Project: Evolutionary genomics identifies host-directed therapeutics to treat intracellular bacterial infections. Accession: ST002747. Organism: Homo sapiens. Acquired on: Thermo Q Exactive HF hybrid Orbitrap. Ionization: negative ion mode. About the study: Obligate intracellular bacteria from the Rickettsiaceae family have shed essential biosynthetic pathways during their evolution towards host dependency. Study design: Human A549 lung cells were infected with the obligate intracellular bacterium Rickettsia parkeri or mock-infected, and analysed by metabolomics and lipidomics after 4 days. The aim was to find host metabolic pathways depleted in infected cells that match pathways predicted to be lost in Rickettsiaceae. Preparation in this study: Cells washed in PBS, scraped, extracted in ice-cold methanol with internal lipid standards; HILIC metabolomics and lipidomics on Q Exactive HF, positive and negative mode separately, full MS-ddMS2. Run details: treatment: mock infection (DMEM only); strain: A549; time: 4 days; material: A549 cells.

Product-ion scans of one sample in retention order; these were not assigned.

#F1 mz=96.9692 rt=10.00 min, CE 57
(78.9591,999),
(79.9574,506)

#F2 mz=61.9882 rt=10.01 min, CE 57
(61.9883,999)

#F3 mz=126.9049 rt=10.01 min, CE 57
(126.9049,999),
(78.8936,8),
(57.0489,7)

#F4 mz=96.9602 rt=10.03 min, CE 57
(78.9591,999),
(96.9602,617),
(79.9574,118)

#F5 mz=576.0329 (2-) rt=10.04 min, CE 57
(576.0314,999),
(241.0119,657),
(323.0290,635),
(198.9051,538),
(96.9696,410),
(278.8708,357),
(223.9003,248),
(442.9723,243),
(666.9843,226),
(565.0474,225),
(749.0022,208),
(292.9227,192),
(587.0170,170),
(240.9163,145)

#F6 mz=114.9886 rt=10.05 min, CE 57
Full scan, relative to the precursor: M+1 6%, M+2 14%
(102.9887,999),
(60.8072,62),
(83.9902,54),
(81.7633,50),
(86.2439,50),
(75.6785,49),
(64.9408,49)

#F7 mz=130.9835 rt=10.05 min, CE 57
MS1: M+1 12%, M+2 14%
(102.9886,999),
(71.3184,243),
(53.0121,242)

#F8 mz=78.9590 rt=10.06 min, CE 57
(78.9590,999),
(62.9639,7)

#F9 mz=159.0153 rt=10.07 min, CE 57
(130.9836,999),
(102.9887,738),
(86.9937,36)

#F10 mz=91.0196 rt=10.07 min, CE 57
(75.5372,999),
(65.2788,887),
(75.4640,759)

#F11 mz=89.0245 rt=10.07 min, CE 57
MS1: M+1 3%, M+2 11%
(89.0244,999),
(83.9966,46)

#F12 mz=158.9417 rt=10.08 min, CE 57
(130.9836,999),
(102.9887,665),
(86.9938,55)

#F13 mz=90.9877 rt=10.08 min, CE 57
(51.6875,999)

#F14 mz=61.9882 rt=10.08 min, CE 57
(61.9883,999)

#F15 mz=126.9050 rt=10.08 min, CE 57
(126.9049,999),
(110.9889,8),
(58.9326,8)

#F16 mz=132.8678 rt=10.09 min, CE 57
(132.8678,999),
(115.0039,279),
(71.0139,185),
(64.9878,61)

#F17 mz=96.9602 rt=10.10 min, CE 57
(78.9590,999),
(96.9602,75)

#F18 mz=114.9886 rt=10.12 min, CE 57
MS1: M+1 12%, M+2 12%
(102.9887,999),
(104.9250,38),
(97.6107,37),
(53.0465,37),
(65.6466,35)

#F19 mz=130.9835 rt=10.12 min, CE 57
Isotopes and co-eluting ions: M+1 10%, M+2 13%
(102.9884,999),
(54.8381,374),
(91.0655,338),
(72.4171,327),
(56.5949,326),
(69.9109,321),
(58.7349,321),
(68.7792,319),
(83.4230,315)

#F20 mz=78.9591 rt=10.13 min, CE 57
(78.9590,999)

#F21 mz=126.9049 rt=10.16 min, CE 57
(126.9049,999),
(58.8911,9)

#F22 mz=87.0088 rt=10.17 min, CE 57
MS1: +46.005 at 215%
(87.0090,999),
(55.3858,750)

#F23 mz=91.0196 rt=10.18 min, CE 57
(63.0704,999),
(67.0228,967),
(52.7440,921)

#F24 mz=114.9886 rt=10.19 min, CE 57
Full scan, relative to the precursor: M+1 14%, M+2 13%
(102.9886,999),
(102.0229,91),
(73.0173,82),
(70.9928,82),
(83.8718,78),
(111.8581,78),
(73.0114,76),
(61.0268,76),
(82.8739,75),
(87.9974,75),
(93.0339,75),
(92.0147,73),
(75.0363,71),
(94.9195,70)

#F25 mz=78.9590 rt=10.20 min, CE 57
(78.9590,999)

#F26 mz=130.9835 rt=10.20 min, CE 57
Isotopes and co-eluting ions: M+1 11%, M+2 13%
(102.9887,999),
(104.9110,899),
(93.5334,892),
(68.9788,754)

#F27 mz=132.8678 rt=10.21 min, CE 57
(132.8680,999),
(115.0036,516),
(71.0139,332),
(72.9931,75),
(89.0238,60)

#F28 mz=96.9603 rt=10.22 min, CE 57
(78.9590,999),
(96.9602,34)

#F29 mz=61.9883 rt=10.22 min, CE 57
(61.9882,999)

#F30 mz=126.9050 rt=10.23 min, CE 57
(126.9049,999),
(81.0114,9)

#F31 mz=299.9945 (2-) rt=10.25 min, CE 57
(111.0201,999),
(78.9591,296),
(488.9707,275),
(198.9056,164),
(240.9163,96),
(281.5553,66),
(137.0272,63),
(266.8180,59),
(113.4278,57),
(91.4617,55),
(133.6385,55)

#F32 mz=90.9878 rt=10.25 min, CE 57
(69.6271,999),
(68.6890,981),
(73.3140,979)

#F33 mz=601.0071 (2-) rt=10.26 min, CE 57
(601.0003,999),
(424.9766,947),
(198.9035,247),
(312.9484,222),
(211.0019,171),
(96.9695,136),
(158.9251,101),
(240.9163,98),
(200.9209,98),
(111.0200,87),
(223.9008,86),
(292.9217,68),
(323.0296,68),
(374.9377,62)

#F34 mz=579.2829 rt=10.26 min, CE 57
(78.9590,999),
(402.9948,361),
(158.9253,202),
(323.0285,178),
(254.9912,117),
(111.0200,74),
(96.9696,71)

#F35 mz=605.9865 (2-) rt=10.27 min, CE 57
(632.9473,999),
(579.0320,743),
(158.9250,686),
(402.9957,457),
(230.8554,343),
(96.9697,317),
(323.0294,281),
(111.0202,235),
(219.0367,230),
(272.9583,218),
(631.9384,184),
(134.7608,157),
(435.4334,140),
(866.1053,139)

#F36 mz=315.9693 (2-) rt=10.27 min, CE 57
(111.0200,999),
(78.9589,599),
(230.8544,242),
(520.9185,239),
(344.8855,112),
(77.6079,99)

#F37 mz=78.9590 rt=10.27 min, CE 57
(78.9591,999)

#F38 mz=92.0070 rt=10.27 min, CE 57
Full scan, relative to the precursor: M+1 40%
(75.9701,999),
(52.2020,733),
(78.3876,713),
(58.1244,687),
(53.1841,676),
(65.4916,663),
(88.5727,647),
(53.0456,603)

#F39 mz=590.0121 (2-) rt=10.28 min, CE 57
(600.9966,999),
(579.0250,451),
(158.9253,448),
(402.9951,381),
(198.9054,364),
(111.0199,244),
(216.6110,196),
(216.6348,180),
(323.0278,161),
(312.9385,132),
(601.9936,126),
(240.9153,125),
(302.7090,119),
(96.9693,110)

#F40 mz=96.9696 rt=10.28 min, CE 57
(78.9590,999),
(96.9697,118)

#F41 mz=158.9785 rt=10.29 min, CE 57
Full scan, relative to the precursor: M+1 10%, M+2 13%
(130.9836,999),
(102.9887,727),
(158.9784,48),
(86.9938,39)

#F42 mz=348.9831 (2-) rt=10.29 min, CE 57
(96.9696,999),
(78.9590,925),
(600.9975,194),
(171.2722,110),
(544.9414,108),
(103.8603,101),
(290.2685,100),
(68.2160,98),
(194.0359,96),
(68.1604,95),
(100.6617,94),
(80.3831,84)

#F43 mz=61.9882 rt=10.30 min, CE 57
(61.9882,999),
(55.9743,8)

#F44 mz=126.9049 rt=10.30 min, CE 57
(126.9050,999),
(95.0932,7)

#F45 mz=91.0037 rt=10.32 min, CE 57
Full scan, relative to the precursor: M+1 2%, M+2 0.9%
(66.4516,999),
(51.6141,971),
(80.5376,954),
(79.6111,860),
(78.8064,847)

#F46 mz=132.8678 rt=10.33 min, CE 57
(132.8678,999),
(115.0036,517),
(71.0139,272),
(72.9931,106)

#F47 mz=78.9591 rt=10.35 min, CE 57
(78.9590,999),
(62.9641,8)

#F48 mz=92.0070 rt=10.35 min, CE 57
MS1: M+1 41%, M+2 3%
(59.6663,999)

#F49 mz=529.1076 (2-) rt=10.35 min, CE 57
(78.9590,999),
(290.0881,339),
(768.1249,298),
(158.9260,150),
(529.1102,148),
(87.0089,88),
(769.1287,79),
(111.0205,66),
(383.5641,65),
(96.9698,65),
(272.9561,51),
(143.3865,49),
(289.8139,48),
(101.1702,47)

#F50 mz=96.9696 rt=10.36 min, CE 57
(78.9590,999),
(96.9697,115)

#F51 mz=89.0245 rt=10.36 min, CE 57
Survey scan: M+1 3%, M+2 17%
(89.0244,999),
(59.0137,57)

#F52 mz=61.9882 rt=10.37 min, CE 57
(61.9882,999)

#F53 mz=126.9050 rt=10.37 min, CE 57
(126.9049,999),
(126.9340,18),
(126.8816,17)

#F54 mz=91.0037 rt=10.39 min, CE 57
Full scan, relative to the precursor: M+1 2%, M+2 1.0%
(72.8387,999),
(54.1371,964)

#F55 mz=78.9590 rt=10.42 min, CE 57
(78.9591,999),
(78.9190,10)

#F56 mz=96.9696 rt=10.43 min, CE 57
(78.9590,999),
(96.9696,113)

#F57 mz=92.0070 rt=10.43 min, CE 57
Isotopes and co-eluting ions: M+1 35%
(75.8012,999),
(86.4763,995),
(83.9924,923),
(62.2698,799)

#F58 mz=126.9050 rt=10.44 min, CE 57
(126.9050,999),
(51.9901,7),
(104.9160,6)

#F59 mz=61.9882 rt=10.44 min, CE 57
(61.9883,999)

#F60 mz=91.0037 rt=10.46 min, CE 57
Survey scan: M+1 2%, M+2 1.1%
(54.5168,999)
